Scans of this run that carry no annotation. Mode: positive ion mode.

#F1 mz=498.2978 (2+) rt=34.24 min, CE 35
m/z;Relative intensity
244.163;34
425.325;4
440.225;8
489.453;100
491.662;2
538.821;2
539.468;6
556.390;8
734.753;11
735.536;43
736.563;6
752.502;80
753.624;8

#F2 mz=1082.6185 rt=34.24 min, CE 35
m/z;Relative intensity
440.324;3
512.440;5
530.408;4
537.435;5
553.315;5
606.591;3
615.390;3
624.434;14
625.402;7
627.471;2
643.437;37
726.372;2
786.538;3
811.606;7
821.562;12
822.705;3
839.542;100
867.634;5
936.672;5
1047.654;3
1064.614;6
1065.654;11

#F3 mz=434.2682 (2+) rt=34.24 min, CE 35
m/z;Relative intensity
146.989;3
216.153;4
227.067;3
244.112;61
329.212;10
369.338;8
393.142;8
410.363;19
428.352;29
440.368;2
525.450;2
553.330;5
624.459;100
652.298;9
721.425;3

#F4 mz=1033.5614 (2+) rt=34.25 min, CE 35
m/z;Relative intensity
459.326;25
460.309;30
461.305;16
846.645;34
847.548;55
849.832;15
850.528;46
868.363;58
885.602;18
886.523;100
997.484;30
1015.572;20
1965.440;41
1968.005;19
1976.296;21
1977.662;33
1980.370;20
1983.260;55
1987.977;15
1989.399;20
1991.750;16
1995.049;25

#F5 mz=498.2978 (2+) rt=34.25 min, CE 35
m/z;Relative intensity
244.108;38
245.181;3
425.204;2
440.213;11
441.254;2
489.545;100
490.421;3
539.402;7
540.395;3
556.405;9
734.490;7
735.505;35
736.468;10
752.519;68
753.497;23

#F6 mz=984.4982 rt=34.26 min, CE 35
m/z;Relative intensity
525.343;4
639.451;5
704.390;4
722.425;6
723.483;4
739.300;4
740.464;8
800.535;3
801.441;9
802.586;3
803.490;7
804.475;8
820.675;9
821.508;45
822.474;30
823.419;4
838.645;22
839.506;100
840.488;24
967.496;14
968.512;14
969.601;3

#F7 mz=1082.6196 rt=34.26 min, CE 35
m/z;Relative intensity
428.322;3
440.323;3
512.425;3
530.367;4
537.431;5
553.423;5
606.548;3
615.468;3
624.476;16
625.508;7
643.530;34
726.202;2
740.568;4
786.582;3
811.619;7
821.467;11
822.490;2
839.527;100
867.557;3
936.685;5
1064.545;6
1065.590;13

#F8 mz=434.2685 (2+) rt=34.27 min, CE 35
m/z;Relative intensity
216.145;4
244.206;64
315.184;2
329.228;9
343.317;2
369.306;6
393.274;7
400.305;2
410.349;15
411.329;3
428.434;21
440.247;2
553.375;3
624.462;100
625.644;3
652.405;10
721.574;3

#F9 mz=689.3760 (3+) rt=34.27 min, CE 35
m/z;Relative intensity
559.329;44
645.114;79
662.750;70
859.545;51
860.205;39
883.430;35
1875.342;43
1928.427;42
1936.431;37
1940.526;48
1952.821;57
1954.014;42
1956.044;73
1959.045;48
1962.452;55
1981.165;73
1983.777;100
1989.953;70
1993.966;67
1995.031;56
1998.476;45
1999.878;68

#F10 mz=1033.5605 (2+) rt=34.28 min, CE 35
m/z;Relative intensity
459.228;36
846.391;29
847.424;89
849.427;23
850.565;49
867.833;31
868.489;78
885.599;46
886.511;94
997.595;38
1015.672;29
1948.657;37
1953.408;34
1955.548;23
1964.118;29
1971.608;45
1978.262;41
1981.864;100
1985.680;34
1993.245;26
1994.393;44
1997.920;29

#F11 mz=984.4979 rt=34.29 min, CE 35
m/z;Relative intensity
524.368;4
525.407;6
637.406;3
639.384;4
722.455;5
723.437;4
740.422;9
801.463;8
802.473;3
803.439;8
804.459;8
820.668;10
821.500;44
822.473;27
823.513;4
838.510;17
839.495;100
840.589;22
950.634;3
967.495;15
968.506;16
969.559;3

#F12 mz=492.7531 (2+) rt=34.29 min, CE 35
m/z;Relative intensity
146.942;8
347.250;3
411.222;2
420.059;4
439.274;3
448.433;4
461.242;12
462.311;6
484.180;36
485.018;10
524.251;16
525.345;11
638.359;6
639.423;5
739.348;3
740.350;4
820.501;3
821.495;5
822.464;3
838.530;94
839.497;100
840.492;13

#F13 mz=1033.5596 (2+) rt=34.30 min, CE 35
m/z;Relative intensity
847.583;48
850.506;37
868.494;34
885.710;23
886.547;80
997.455;33
1015.576;23
1823.286;30
1880.113;32
1941.131;32
1956.309;25
1960.392;21
1963.063;27
1965.880;50
1970.024;100
1977.160;44
1981.601;28
1982.806;42
1989.720;41
1991.262;62
1992.236;43
1996.331;25

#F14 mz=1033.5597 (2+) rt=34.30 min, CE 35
m/z;Relative intensity
459.238;33
460.283;43
846.441;28
847.494;54
849.642;23
850.426;49
868.499;73
885.761;27
886.631;100
997.489;37
1899.896;40
1936.778;31
1940.340;47
1943.308;49
1949.922;45
1966.211;41
1979.863;27
1984.919;23
1987.427;24
1992.837;22
1993.914;33
1995.569;56

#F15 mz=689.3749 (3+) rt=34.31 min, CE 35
m/z;Relative intensity
627.301;20
662.695;34
675.179;15
859.406;22
1882.936;24
1915.794;65
1927.106;15
1948.672;17
1949.501;18
1955.319;14
1962.892;23
1965.921;26
1974.570;100
1976.123;15
1978.658;25
1980.553;16
1981.837;15
1985.073;28
1987.694;17
1993.839;17
1997.263;40
1998.022;75

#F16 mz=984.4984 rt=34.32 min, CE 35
m/z;Relative intensity
525.426;4
638.672;4
639.431;5
705.346;3
722.446;6
723.429;4
740.485;8
800.582;4
801.512;9
802.430;3
803.504;7
804.511;7
820.662;10
821.476;44
822.495;27
823.499;4
838.601;21
839.520;100
840.562;21
950.510;3
967.541;16
968.502;15

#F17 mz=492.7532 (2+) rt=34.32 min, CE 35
m/z;Relative intensity
147.015;6
347.252;3
411.312;3
420.020;6
439.399;3
448.467;3
461.216;15
462.279;6
484.152;40
484.979;10
524.294;20
525.302;10
574.331;2
638.363;7
639.444;6
739.438;4
740.449;5
820.475;4
821.448;7
838.501;92
839.443;100
840.567;12

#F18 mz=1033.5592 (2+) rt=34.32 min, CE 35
m/z;Relative intensity
459.404;24
846.426;18
847.483;64
850.499;40
868.386;58
885.589;19
886.502;62
997.507;22
1015.598;25
1868.753;26
1921.524;50
1922.762;34
1936.455;22
1967.078;20
1967.829;29
1970.535;22
1973.091;22
1977.243;21
1981.745;20
1985.899;15
1988.154;100
1997.426;76

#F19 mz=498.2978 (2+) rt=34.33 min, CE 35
m/z;Relative intensity
244.127;33
245.200;2
425.440;4
440.248;11
489.545;100
490.464;3
539.477;6
556.378;9
734.767;8
735.556;32
736.475;9
752.511;62
753.518;21

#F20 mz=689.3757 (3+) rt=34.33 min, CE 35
m/z;Relative intensity
559.286;33
630.871;15
663.044;28
672.239;22
859.507;20
1846.812;23
1874.734;17
1906.000;15
1925.409;23
1940.916;26
1947.675;15
1958.215;14
1963.327;22
1964.944;59
1974.674;18
1981.019;100
1983.387;27
1987.886;27
1992.401;22
1995.123;38
1997.095;34
1998.085;26

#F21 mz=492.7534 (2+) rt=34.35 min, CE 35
m/z;Relative intensity
147.042;8
347.287;3
420.086;4
439.545;6
448.566;7
461.201;15
462.237;5
484.110;45
484.860;13
524.293;18
525.332;10
638.294;6
639.490;5
739.465;3
740.469;3
782.490;4
820.541;5
821.474;5
838.468;96
839.484;100
840.566;12

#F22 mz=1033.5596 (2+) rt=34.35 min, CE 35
m/z;Relative intensity
1907.274;37
1936.684;35
1954.568;70
1956.062;100
1960.385;36
1962.547;44
1963.303;30
1964.408;55
1967.610;34
1974.134;30
1975.184;31
1978.985;40
1981.654;29
1982.489;50
1988.909;29
1991.781;55
1992.602;90
1993.704;39
1996.344;89
1998.226;32
1999.320;50
1999.968;43

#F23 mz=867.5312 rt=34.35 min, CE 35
m/z;Relative intensity
244.104;5
377.245;2
409.125;2
412.443;3
428.456;5
440.251;21
493.524;2
511.420;3
525.437;6
537.525;4
547.505;4
553.514;5
565.398;13
588.558;3
589.539;3
596.467;8
606.438;13
624.453;100
721.490;5
849.480;3
850.526;7

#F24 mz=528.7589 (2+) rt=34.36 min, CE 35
m/z;Relative intensity
244.163;4
407.244;12
449.033;10
453.874;7
462.752;38
463.380;14
466.233;5
511.141;6
520.153;32
520.873;5
591.442;12
592.533;3
650.322;12
754.393;21
755.523;8
811.521;10
812.868;7
813.509;11
814.456;5
924.527;100
925.573;47
926.758;4

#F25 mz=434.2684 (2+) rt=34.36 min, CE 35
m/z;Relative intensity
146.933;2
216.148;4
227.216;3
244.103;64
245.250;6
315.367;2
329.236;8
343.160;3
369.306;4
393.319;8
410.338;12
411.388;5
428.378;39
525.385;4
553.369;4
624.480;100
625.575;24
652.363;8
653.340;3
721.523;3

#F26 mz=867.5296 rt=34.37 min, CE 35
m/z;Relative intensity
244.174;5
409.255;3
412.401;2
428.430;5
440.231;17
482.434;2
496.412;2
511.479;2
525.588;5
537.474;3
547.510;2
553.421;8
565.499;12
589.505;3
596.515;9
606.467;12
624.446;100
721.612;5
849.494;4
850.560;9

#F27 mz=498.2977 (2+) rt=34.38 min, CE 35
m/z;Relative intensity
244.121;36
245.122;3
425.412;4
440.351;9
489.544;100
490.554;3
539.453;6
556.381;7
557.463;3
734.738;10
735.546;32
736.516;10
752.508;61
753.516;22

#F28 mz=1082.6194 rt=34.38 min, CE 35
m/z;Relative intensity
428.338;4
512.345;5
530.346;5
537.481;5
553.309;5
624.432;13
625.415;13
626.544;5
643.404;42
644.468;17
726.619;4
740.435;5
811.572;5
812.671;4
821.539;11
822.537;9
839.544;100
840.611;56
936.579;5
1064.601;6
1065.606;15
1066.563;8

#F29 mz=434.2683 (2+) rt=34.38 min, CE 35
m/z;Relative intensity
146.980;3
216.097;4
227.155;2
244.102;76
245.227;7
315.144;2
329.282;9
330.308;3
369.253;4
393.286;6
410.348;15
411.367;7
428.383;48
525.386;3
553.320;4
624.434;100
625.567;29
652.378;9
653.263;4
721.518;3

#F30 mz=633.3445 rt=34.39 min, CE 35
m/z;Relative intensity
215.098;4
268.061;2
337.279;3
355.243;8
362.274;8
373.230;14
397.078;3
433.224;20
440.344;5
450.297;43
458.331;7
468.211;100
486.291;65
597.438;13
615.379;24

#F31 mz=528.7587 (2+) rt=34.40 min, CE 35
m/z;Relative intensity
244.266;4
407.341;9
448.847;6
453.940;5
462.857;42
466.215;7
504.295;2
511.131;7
520.072;20
591.409;11
650.377;12
754.478;23
755.449;5
811.413;8
812.626;2
813.463;12
814.355;3
924.542;100
925.552;27

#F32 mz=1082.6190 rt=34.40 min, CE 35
m/z;Relative intensity
428.396;4
440.379;4
512.334;4
530.512;5
537.442;6
553.422;7
624.516;19
625.467;11
626.376;4
627.425;4
643.430;45
644.522;12
811.553;6
821.582;11
822.586;7
839.541;100
840.570;44
867.590;4
936.626;5
1064.583;6
1065.698;10
1066.771;5

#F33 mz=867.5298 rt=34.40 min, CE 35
m/z;Relative intensity
244.173;3
409.271;3
412.278;2
428.464;5
440.248;25
493.573;2
511.517;3
525.428;4
537.518;5
547.392;5
553.446;7
565.397;7
589.438;3
596.515;6
606.450;11
624.453;100
721.537;7
849.533;5
850.511;10

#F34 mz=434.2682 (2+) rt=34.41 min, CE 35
m/z;Relative intensity
216.065;4
226.960;3
244.149;73
245.208;7
315.304;3
329.233;9
343.243;2
361.407;2
369.408;5
393.191;8
410.318;15
411.385;8
428.390;41
525.510;3
553.470;4
624.424;100
625.483;33
652.328;11
653.273;2
721.560;3

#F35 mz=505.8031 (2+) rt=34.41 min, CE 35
m/z;Relative intensity
425.804;3
430.405;3
431.151;6
439.727;15
488.416;8
496.940;100
564.386;4
635.447;4
748.455;12
765.580;4
861.509;18
862.576;2
878.675;3

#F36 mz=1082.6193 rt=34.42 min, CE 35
m/z;Relative intensity
440.258;4
512.381;4
530.414;5
537.359;4
553.389;7
615.519;4
624.469;12
625.470;15
626.480;4
627.478;4
643.446;36
644.345;15
811.534;5
812.521;4
821.567;10
822.605;6
839.504;100
840.644;62
936.651;4
1064.672;5
1065.673;15
1066.729;7

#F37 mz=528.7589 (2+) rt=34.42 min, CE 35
m/z;Relative intensity
244.095;3
407.250;10
449.081;10
453.937;7
462.871;42
466.366;5
511.183;10
520.092;27
591.389;8
650.360;10
754.406;26
755.509;7
811.513;13
812.642;2
813.536;13
924.510;100
925.660;21

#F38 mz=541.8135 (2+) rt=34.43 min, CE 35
m/z;Relative intensity
244.147;30
245.196;10
440.296;15
441.250;11
442.348;2
469.265;3
530.304;3
531.418;2
533.596;15
643.463;18
644.447;27
645.465;7
839.650;41
840.571;100
841.587;31
842.498;5
867.475;2
868.527;5
869.553;3

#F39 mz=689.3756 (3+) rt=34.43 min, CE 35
m/z;Relative intensity
244.025;11
359.172;10
426.312;8
444.243;37
446.183;8
490.204;10
541.160;23
542.282;10
559.248;100
577.425;10
655.320;12
672.300;43
673.396;20
859.749;9
1931.340;20
1968.596;8
1975.239;29
1990.845;8
1993.186;10
1994.993;11
1998.068;16
1999.360;9

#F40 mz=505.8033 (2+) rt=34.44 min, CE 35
m/z;Relative intensity
246.109;3
383.339;2
425.971;3
430.632;7
431.376;2
439.847;15
488.355;6
496.911;100
564.381;5
635.356;4
747.774;2
748.475;14
754.621;2
765.545;3
861.477;22
862.476;3
878.574;4

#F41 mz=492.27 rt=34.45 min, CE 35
m/z;Relative intensity
203.122;3
331.268;2
382.407;6
430.020;3
433.863;15
434.510;6
439.013;100
444.288;2
447.988;91
451.477;5
457.001;2
469.376;3

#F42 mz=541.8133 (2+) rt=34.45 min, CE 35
m/z;Relative intensity
244.112;30
245.145;10
440.300;14
441.280;9
442.257;2
469.256;3
530.508;2
531.395;2
533.553;16
554.411;2
643.434;13
644.431;28
645.545;5
839.654;37
840.569;100
841.571;34
842.567;6
868.577;7

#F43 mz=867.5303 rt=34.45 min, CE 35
m/z;Relative intensity
244.115;5
412.355;3
428.396;4
440.310;24
441.273;6
525.464;5
537.456;4
547.447;3
553.386;9
565.416;11
589.466;4
596.588;11
606.476;15
607.585;6
608.423;4
623.474;4
624.477;100
625.455;32
721.381;11
849.617;4
850.602;10
851.615;4

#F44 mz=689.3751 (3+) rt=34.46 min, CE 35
m/z;Relative intensity
634.866;9
640.285;9
662.602;25
675.491;5
787.400;5
859.298;12
876.795;8
883.106;7
1851.020;5
1895.345;13
1906.434;6
1913.750;5
1926.461;45
1938.124;12
1946.462;5
1964.118;23
1982.381;14
1986.630;100
1992.028;10
1994.817;5
1997.658;6
1999.588;8

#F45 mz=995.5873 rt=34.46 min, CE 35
m/z;Relative intensity
556.440;2
734.697;7
735.529;10
752.560;8
977.784;40
978.631;100

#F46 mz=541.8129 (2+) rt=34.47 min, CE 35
m/z;Relative intensity
244.116;22
440.229;15
530.368;3
532.881;7
553.431;2
643.437;26
821.432;3
839.501;100
840.643;9
867.637;6

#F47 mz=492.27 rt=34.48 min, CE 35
m/z;Relative intensity
203.111;4
331.278;3
357.179;2
429.887;3
433.852;17
434.455;7
438.996;100
444.419;3
447.975;88
451.366;6
456.842;2
469.380;4
483.653;27

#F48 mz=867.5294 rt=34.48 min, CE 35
m/z;Relative intensity
244.179;5
412.390;3
428.378;4
440.259;23
441.299;5
525.382;5
537.461;3
553.365;7
565.451;10
566.428;4
589.478;3
596.469;8
597.615;3
606.453;13
607.551;7
608.292;3
624.439;100
625.520;26
721.486;8
849.570;5
850.590;11
851.584;3

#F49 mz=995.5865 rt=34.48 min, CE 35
m/z;Relative intensity
440.245;2
734.625;6
735.501;12
752.608;8
960.583;2
977.816;47
978.601;100

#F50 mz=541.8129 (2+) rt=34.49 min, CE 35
m/z;Relative intensity
244.136;26
245.201;9
440.273;12
441.356;9
469.317;4
530.370;3
531.373;3
533.612;12
643.440;13
644.456;22
645.411;5
839.584;29
840.575;100
841.580;24
842.645;4
868.579;7
869.614;2

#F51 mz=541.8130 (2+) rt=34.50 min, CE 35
m/z;Relative intensity
244.111;29
440.315;16
468.908;4
530.453;3
532.877;8
533.493;2
553.376;2
643.418;29
644.466;5
821.554;3
839.556;100
840.635;17
867.648;6

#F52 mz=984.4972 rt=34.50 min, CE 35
m/z;Relative intensity
437.241;4
524.315;6
620.257;3
636.460;3
637.781;3
638.449;4
653.458;7
654.474;8
703.445;4
704.411;3
721.439;6
722.369;3
739.318;10
800.469;12
802.420;9
803.447;6
820.471;52
821.496;22
838.477;100
965.808;5
966.571;17
967.624;11

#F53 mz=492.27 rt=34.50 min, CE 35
m/z;Relative intensity
203.104;4
331.353;3
382.436;8
430.030;3
433.847;15
434.459;5
439.003;100
447.992;94
451.321;6
457.161;4
469.400;3

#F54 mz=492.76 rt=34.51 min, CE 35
m/z;Relative intensity
147.042;4
203.167;5
313.310;2
331.274;4
357.261;3
419.919;2
425.240;2
430.089;6
434.023;31
434.945;3
438.863;100
444.364;3
447.857;95
448.484;45
451.278;8
452.385;2
457.199;4
460.747;3
461.365;6
469.552;4
483.674;40
484.498;5

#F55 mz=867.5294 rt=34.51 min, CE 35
m/z;Relative intensity
244.109;6
412.391;3
428.407;3
440.290;22
441.331;3
525.362;4
537.372;4
547.481;3
553.346;8
565.442;11
566.505;3
589.387;3
596.457;8
597.590;3
606.489;11
607.581;7
624.502;100
625.463;28
721.429;8
849.549;5
850.528;9
851.593;3

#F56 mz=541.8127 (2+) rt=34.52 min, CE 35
m/z;Relative intensity
244.142;27
440.261;17
468.805;2
530.336;5
532.833;6
553.317;2
643.527;29
644.567;3
839.512;100
840.662;19
867.505;6

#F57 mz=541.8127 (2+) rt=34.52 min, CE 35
m/z;Relative intensity
244.115;31
245.192;3
440.293;17
441.261;3
459.988;2
468.819;2
530.409;5
533.000;12
553.448;2
643.404;33
644.482;10
839.552;100
840.552;41
841.483;3
867.548;6
868.683;3

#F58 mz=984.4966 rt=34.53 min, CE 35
m/z;Relative intensity
437.260;3
524.475;5
551.382;4
636.351;4
638.472;5
653.406;9
654.377;5
703.398;3
704.432;4
721.395;6
722.322;4
739.430;10
800.383;12
802.483;10
803.462;6
810.522;3
820.436;53
821.473;20
838.454;100
949.615;3
966.485;20
967.577;13

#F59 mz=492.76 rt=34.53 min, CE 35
m/z;Relative intensity
203.031;3
331.275;3
391.457;2
419.675;2
429.903;2
434.010;21
439.048;100
439.902;7
444.448;2
447.867;60
448.504;33
451.358;5
456.922;2
461.286;5
469.368;4
483.661;26
484.445;6

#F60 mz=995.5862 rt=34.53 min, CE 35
m/z;Relative intensity
440.273;2
734.620;7
735.532;10
752.510;5
977.674;34
978.599;100

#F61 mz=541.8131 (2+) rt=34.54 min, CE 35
m/z;Relative intensity
244.135;31
245.236;2
440.284;17
441.371;3
469.019;3
530.437;4
533.087;9
553.435;3
643.458;30
644.421;9
821.590;2
839.574;100
840.535;42
867.671;6

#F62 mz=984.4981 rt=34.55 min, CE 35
m/z;Relative intensity
437.382;3
524.480;5
551.475;3
636.431;4
638.479;4
653.484;9
654.464;4
703.362;3
704.466;3
721.385;7
739.503;9
800.437;11
802.398;9
803.473;8
810.615;3
820.439;51
821.465;23
838.466;100
949.495;4
965.871;4
966.585;17
967.613;14

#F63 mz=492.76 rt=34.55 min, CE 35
m/z;Relative intensity
203.018;4
331.279;4
382.449;8
430.224;2
434.015;18
434.923;3
439.025;91
439.908;8
448.065;100
451.361;6
452.344;3
457.137;4
461.252;6
483.712;38

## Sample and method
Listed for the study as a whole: food metagenome, blank sample
MS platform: LTQ-FT (Thermo Fisher Scientific)
Sample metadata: food: Yogurt; organism: food metagenome
Dataset: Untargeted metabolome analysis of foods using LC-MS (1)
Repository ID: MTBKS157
